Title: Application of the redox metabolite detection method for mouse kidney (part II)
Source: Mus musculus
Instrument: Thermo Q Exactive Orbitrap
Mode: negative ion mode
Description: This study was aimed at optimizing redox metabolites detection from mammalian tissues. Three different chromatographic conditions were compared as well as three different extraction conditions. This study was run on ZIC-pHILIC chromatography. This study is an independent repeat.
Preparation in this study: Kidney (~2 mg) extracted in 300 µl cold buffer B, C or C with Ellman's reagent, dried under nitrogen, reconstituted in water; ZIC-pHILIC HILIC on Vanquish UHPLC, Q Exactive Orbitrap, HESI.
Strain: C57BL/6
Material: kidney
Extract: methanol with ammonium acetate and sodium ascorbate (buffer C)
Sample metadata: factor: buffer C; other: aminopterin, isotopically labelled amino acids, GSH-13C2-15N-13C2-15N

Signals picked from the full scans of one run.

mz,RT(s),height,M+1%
244.046,190,2.6e5,-
169.062,190,2.4e5,-
425.069,190,1.7e5,18
125.900,190,7.7e4,-
199.098,190,7.4e4,-
134.047,192,6.3e5,-
186.114,192,2.8e5,-
363.077,192,1.8e5,31
308.099,192,1.7e5,-
241.083,192,1.6e5,-
138.942,192,1.4e5,-
127.015,192,1.3e5,-
446.124,192,1.2e5,32
392.102,192,1.1e5,-
169.087,192,9.2e4,-
227.067,192,8.5e4,-
423.145,192,8.2e4,-
94.993,192,7.2e4,-
260.150,193,2.5e5,-
304.079,193,2.3e5,-
188.072,193,1.7e5,-
96.046,193,1.3e5,-
198.041,193,1.0e5,-
279.135,193,8.8e4,-
122.038,193,7.4e4,-
327.072,195,5.2e5,17
176.039,195,4.8e5,-
130.033,195,2.8e5,-
201.124,195,2.7e5,-
131.035,195,2.1e5,-
189.113,195,1.1e5,-
409.075,195,9.6e4,-
84.045,195,9.4e4,-
115.076,196,7.3e5,8
188.002,196,4.9e5,-
160.044,196,2.4e5,-
98.061,196,2.4e5,-
108.045,196,1.8e5,-
378.051,196,1.7e5,-
116.929,196,1.0e5,-
